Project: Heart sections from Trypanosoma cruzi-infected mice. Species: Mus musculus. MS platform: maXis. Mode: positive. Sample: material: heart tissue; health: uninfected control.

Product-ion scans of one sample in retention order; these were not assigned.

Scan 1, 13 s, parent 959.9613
[153.014, 181];[220.060, 220];[270.940, 108];[330.897, 152];[364.971, 176];[378.921, 118];[601.939, 127];[615.711, 78];[659.316, 132];[663.953, 191];[672.648, 73];[693.841, 83];[710.840, 122];[715.302, 166];[749.216, 157];[761.985, 147];[923.033, 113];[931.224, 54];[957.978, 343];[959.974, 999]

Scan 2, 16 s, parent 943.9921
[86.099, 65];[165.988, 61];[185.970, 162];[190.913, 61];[191.046, 101];[201.938, 152];[203.935, 69];[204.937, 61];[282.971, 81];[299.016, 67];[332.956, 168];[337.912, 71];[338.043, 83];[341.878, 63];[427.132, 95];[511.050, 59];[548.882, 81];[580.840, 129];[612.847, 63];[619.881, 67];[828.995, 73];[943.990, 999]

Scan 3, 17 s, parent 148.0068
[84.048, 999];[84.085, 116];[85.051, 51];[102.061, 48];[130.052, 105]

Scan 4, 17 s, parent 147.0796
[84.048, 999];[84.085, 399];[130.054, 360];[130.087, 70];[147.078, 58]

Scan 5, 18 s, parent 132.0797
[87.058, 135];[87.082, 62];[90.058, 999];[114.068, 56];[115.053, 42];[132.079, 639]

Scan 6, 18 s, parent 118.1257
[100.115, 623];[105.006, 97];[118.125, 999]

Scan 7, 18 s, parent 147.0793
[84.047, 999];[84.085, 231];[130.053, 140]

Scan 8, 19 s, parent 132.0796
[87.058, 162];[87.082, 42];[90.058, 999];[114.068, 46];[132.080, 732]

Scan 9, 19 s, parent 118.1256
[86.996, 95];[100.115, 893];[102.057, 38];[105.008, 104];[118.126, 999]

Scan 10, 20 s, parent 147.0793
[84.048, 999];[84.083, 233];[102.059, 72];[130.053, 158]

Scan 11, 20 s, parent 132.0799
[86.099, 59];[87.058, 143];[87.083, 89];[90.058, 999];[114.070, 75];[132.080, 680]

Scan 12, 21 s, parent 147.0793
[84.048, 999];[84.085, 179];[85.052, 46];[102.058, 52];[130.053, 166]

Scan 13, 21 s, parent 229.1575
[88.996, 21];[96.083, 76];[97.088, 24];[98.018, 20];[105.008, 20];[112.024, 27];[114.058, 51];[124.082, 22];[132.073, 20];[142.089, 493];[166.005, 24];[174.989, 93];[176.000, 27];[181.999, 36];[184.015, 108];[186.016, 26];[199.998, 41];[218.008, 34];[229.159, 999]

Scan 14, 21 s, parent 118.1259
[76.931, 143];[100.115, 864];[101.908, 74];[102.058, 110];[118.124, 999]

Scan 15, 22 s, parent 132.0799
[86.100, 66];[87.059, 143];[87.083, 99];[90.058, 999];[114.068, 51];[132.080, 677]

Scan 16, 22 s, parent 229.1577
[96.083, 129];[102.972, 52];[113.901, 40];[114.057, 93];[116.072, 59];[121.039, 58];[124.079, 76];[133.038, 58];[142.089, 639];[143.094, 68];[146.999, 43];[149.031, 60];[150.097, 45];[151.073, 39];[163.970, 66];[170.081, 52];[174.989, 62];[176.984, 73];[184.016, 57];[190.965, 51];[216.972, 41];[229.159, 999]

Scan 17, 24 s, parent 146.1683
[81.039, 160];[84.046, 258];[84.085, 999];[85.031, 108];[86.995, 73];[101.019, 111];[112.114, 546];[113.113, 73];[115.003, 42];[118.035, 104];[121.963, 111];[128.022, 80];[129.021, 77];[129.142, 289];[130.052, 139]

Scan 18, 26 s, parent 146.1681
[75.095, 114];[84.050, 508];[84.084, 999];[84.963, 68];[87.047, 83];[102.972, 77];[105.004, 177];[108.962, 108];[112.079, 60];[112.114, 691];[115.058, 108];[118.041, 88];[124.973, 83];[129.120, 80];[129.142, 140];[130.053, 111];[139.973, 86];[146.171, 420]

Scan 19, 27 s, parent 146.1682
[79.057, 63];[82.067, 86];[84.047, 361];[84.085, 999];[84.962, 94];[86.972, 99];[90.951, 73];[97.013, 99];[105.004, 133];[105.049, 71];[112.090, 68];[112.116, 936];[113.118, 246];[116.968, 76];[117.041, 89];[129.144, 183];[130.048, 50];[130.092, 99];[146.167, 186]

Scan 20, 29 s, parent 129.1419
[82.018, 145];[84.050, 79];[84.084, 999];[87.997, 110];[104.971, 95];[112.114, 60];[123.014, 54];[129.145, 158]

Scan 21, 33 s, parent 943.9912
[122.071, 143];[137.053, 152];[273.989, 174];[283.000, 223];[330.875, 156];[335.078, 116];[475.096, 98];[642.405, 94];[711.680, 62];[779.883, 76];[780.864, 85];[797.924, 80];[864.698, 80];[943.996, 999]

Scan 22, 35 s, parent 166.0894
[80.059, 51];[81.037, 50];[84.964, 371];[88.954, 51];[93.075, 46];[102.973, 136];[103.056, 322];[105.047, 114];[120.084, 999];[121.086, 62];[130.947, 46];[132.051, 81];[138.997, 47]

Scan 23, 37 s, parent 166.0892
[79.057, 67];[80.984, 49];[81.071, 58];[84.963, 637];[91.061, 81];[93.075, 55];[95.054, 97];[102.973, 172];[103.057, 364];[105.048, 40];[118.066, 56];[119.050, 40];[120.085, 999];[120.983, 199];[121.087, 63];[140.012, 42];[149.071, 58]

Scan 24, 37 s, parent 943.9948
[137.057, 172];[147.005, 165];[268.103, 141];[400.975, 79];[406.866, 86];[458.837, 62];[574.998, 65];[575.809, 110];[626.066, 69];[645.059, 93];[694.874, 48];[834.239, 117];[834.297, 55];[943.996, 999]

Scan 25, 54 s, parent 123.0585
[78.038, 206];[80.052, 999];[81.071, 45];[96.047, 251];[123.058, 759]

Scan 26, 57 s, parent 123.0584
[78.036, 72];[79.058, 42];[80.053, 847];[95.064, 45];[96.049, 159];[97.012, 45];[98.050, 39];[106.032, 37];[114.950, 42];[123.059, 999]

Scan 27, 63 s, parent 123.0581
[78.037, 39];[80.054, 835];[81.056, 42];[96.020, 54];[96.046, 191];[97.011, 45];[105.072, 43];[123.058, 999]

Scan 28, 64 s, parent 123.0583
[78.037, 91];[80.053, 513];[96.048, 386];[123.058, 999]

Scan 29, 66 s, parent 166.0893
[79.060, 89];[84.962, 478];[93.074, 48];[102.975, 168];[103.058, 216];[105.070, 43];[107.053, 79];[109.026, 45];[120.084, 999];[121.087, 44];[125.095, 64];[141.981, 50]

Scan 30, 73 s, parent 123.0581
[78.038, 195];[79.046, 44];[80.053, 795];[81.056, 45];[96.050, 248];[98.960, 44];[105.049, 41];[106.010, 44];[106.028, 50];[123.058, 999]

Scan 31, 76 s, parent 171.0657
[74.980, 55];[84.963, 999];[89.943, 195];[95.051, 165];[98.990, 140];[102.039, 210];[102.972, 145];[110.977, 170];[112.968, 145];[115.990, 140];[125.987, 115];[128.988, 90];[132.958, 120];[141.983, 200];[150.978, 195];[162.008, 125];[163.032, 155];[165.012, 145];[171.062, 100]

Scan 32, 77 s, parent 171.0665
[81.035, 158];[84.962, 999];[85.015, 53];[102.974, 526];[114.004, 158];[134.942, 81];[138.997, 115]

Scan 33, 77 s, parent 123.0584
[78.037, 157];[80.053, 999];[96.048, 169];[106.033, 57];[123.058, 825]

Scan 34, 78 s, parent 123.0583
[78.037, 44];[80.052, 568];[96.049, 129];[105.049, 28];[123.058, 999]

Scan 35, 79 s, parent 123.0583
[78.039, 178];[80.052, 706];[96.049, 116];[123.058, 999]

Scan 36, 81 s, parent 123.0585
[78.035, 145];[80.053, 811];[81.058, 44];[81.077, 85];[84.049, 82];[96.044, 85];[123.059, 999]

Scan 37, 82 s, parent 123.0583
[78.036, 54];[80.054, 821];[81.074, 67];[96.048, 150];[105.942, 48];[123.059, 999]

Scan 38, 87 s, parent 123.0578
[80.053, 469];[91.057, 41];[96.047, 162];[97.053, 35];[123.059, 999]

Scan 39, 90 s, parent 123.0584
[77.043, 151];[78.038, 82];[80.053, 790];[96.046, 165];[105.050, 181];[105.076, 80];[106.033, 62];[118.030, 109];[123.058, 999]

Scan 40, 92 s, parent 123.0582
[78.035, 55];[79.047, 23];[80.054, 494];[96.045, 116];[105.073, 31];[123.058, 999]

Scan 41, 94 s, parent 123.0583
[80.053, 538];[96.048, 75];[105.047, 101];[106.031, 109];[123.058, 999]

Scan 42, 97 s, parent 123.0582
[78.038, 192];[80.053, 571];[96.047, 66];[123.059, 999]

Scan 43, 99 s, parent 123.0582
[78.035, 90];[80.052, 302];[80.999, 32];[95.052, 61];[96.049, 191];[105.034, 43];[106.031, 24];[123.058, 999]

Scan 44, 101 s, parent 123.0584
[78.038, 36];[79.047, 42];[80.053, 771];[81.053, 57];[96.049, 86];[105.048, 62];[106.031, 39];[123.059, 999]

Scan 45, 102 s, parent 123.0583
[80.052, 818];[96.046, 404];[106.035, 34];[119.004, 77];[123.059, 999]

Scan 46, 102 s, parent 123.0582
[78.035, 67];[80.052, 684];[96.048, 212];[123.059, 999]

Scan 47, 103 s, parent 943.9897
[283.143, 43];[396.821, 56];[447.915, 82];[462.465, 124];[471.911, 105];[496.863, 95];[555.127, 85];[565.966, 56];[577.085, 62];[609.166, 111];[612.639, 56];[658.396, 65];[669.900, 82];[714.886, 108];[802.620, 69];[894.756, 49];[908.564, 95];[922.979, 43];[943.985, 999]

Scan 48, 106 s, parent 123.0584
[80.053, 493];[83.061, 87];[91.057, 47];[96.049, 173];[99.012, 50];[105.045, 43];[119.059, 56];[123.059, 999]

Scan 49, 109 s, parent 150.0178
[83.064, 172];[84.963, 999];[90.950, 79];[99.003, 132];[103.962, 106];[105.007, 136];[122.019, 92];[123.013, 167];[124.997, 132];[127.004, 198];[150.018, 317]

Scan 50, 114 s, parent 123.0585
[78.039, 80];[79.056, 43];[80.052, 423];[96.047, 137];[123.058, 999]

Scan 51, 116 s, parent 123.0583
[78.036, 68];[80.053, 999];[96.046, 155];[123.058, 842]

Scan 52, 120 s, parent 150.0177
[75.027, 105];[78.999, 70];[79.057, 63];[81.035, 88];[84.963, 999];[88.995, 100];[90.981, 75];[92.954, 65];[96.994, 83];[97.009, 73];[99.003, 58];[102.968, 70];[104.912, 83];[105.008, 161];[108.089, 108];[120.984, 306];[122.022, 83];[123.021, 50];[127.000, 60];[146.029, 65]

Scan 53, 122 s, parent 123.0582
[78.038, 130];[79.039, 32];[80.052, 437];[85.967, 39];[86.961, 47];[96.050, 67];[123.058, 999]

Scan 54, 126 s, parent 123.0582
[78.035, 189];[80.053, 812];[96.047, 249];[106.033, 100];[123.059, 999]

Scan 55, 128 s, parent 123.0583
[78.038, 77];[80.052, 410];[96.048, 147];[123.058, 999]

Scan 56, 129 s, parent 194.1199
[84.085, 85];[84.945, 92];[88.997, 98];[95.052, 82];[98.990, 105];[100.995, 82];[101.027, 115];[107.052, 999];[107.959, 52];[118.078, 105];[132.965, 65];[135.045, 678];[136.931, 72];[147.940, 69];[165.095, 88];[166.952, 65];[194.118, 318]

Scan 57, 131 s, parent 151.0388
[79.000, 159];[82.019, 353];[86.996, 830];[87.995, 179];[95.029, 214];[95.054, 229];[96.991, 259];[97.009, 134];[97.070, 55];[100.029, 805];[105.006, 999];[106.007, 139];[107.075, 174];[110.979, 169];[118.041, 189];[122.020, 124];[123.015, 552];[128.022, 249];[134.094, 80]

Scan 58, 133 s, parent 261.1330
[84.044, 72];[84.966, 72];[91.056, 92];[93.075, 72];[129.073, 60];[130.036, 98];[138.967, 47];[138.989, 139];[144.059, 110];[148.093, 72];[154.945, 76];[157.079, 96];[165.100, 87];[172.953, 67];[181.102, 67];[181.993, 80];[183.118, 74];[192.150, 76];[193.014, 60];[212.985, 72];[217.001, 92];[261.133, 999]

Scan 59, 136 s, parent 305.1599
[75.049, 58];[77.008, 68];[81.065, 54];[82.047, 55];[84.084, 75];[100.082, 52];[121.033, 55];[121.092, 129];[123.084, 95];[131.048, 49];[135.082, 65];[153.036, 49];[154.080, 49];[163.077, 84];[165.098, 61];[182.061, 50];[189.094, 83];[197.120, 54];[207.096, 54];[224.117, 53];[303.156, 49];[305.159, 999]

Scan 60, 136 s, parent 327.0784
[79.058, 53];[93.062, 60];[106.058, 124];[108.071, 373];[131.062, 103];[134.050, 999];[135.053, 107];[147.079, 49];[149.071, 52];[173.061, 48];[175.078, 232];[200.072, 103];[247.123, 707];[248.124, 169];[327.081, 79]

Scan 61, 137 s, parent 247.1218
[79.057, 76];[85.032, 999];[91.057, 61];[95.070, 67];[108.072, 544];[109.068, 119];[111.048, 89];[117.040, 72];[122.032, 60];[123.047, 60];[123.085, 76];[125.065, 95];[132.064, 157];[134.049, 196];[136.079, 65];[144.058, 58];[146.071, 65];[146.102, 68];[156.143, 97];[175.077, 303];[206.086, 64];[247.123, 443]

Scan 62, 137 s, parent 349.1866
[79.059, 281];[81.073, 128];[91.058, 213];[95.075, 108];[96.051, 155];[97.067, 166];[105.047, 173];[106.068, 314];[107.052, 126];[110.073, 110];[111.105, 117];[119.074, 126];[123.084, 123];[135.047, 157];[137.064, 148];[138.096, 105];[156.086, 150];[159.081, 137];[189.096, 148];[218.111, 110];[347.175, 112];[349.184, 999]

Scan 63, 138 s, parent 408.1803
[86.100, 968];[91.056, 155];[95.056, 140];[97.069, 106];[98.987, 292];[104.109, 300];[104.932, 89];[109.070, 130];[110.075, 99];[110.102, 108];[123.053, 82];[124.094, 79];[125.003, 999];[129.110, 179];[135.088, 109];[153.077, 82];[184.076, 883];[225.116, 90];[249.075, 89];[251.134, 82];[349.183, 92];[406.190, 111]
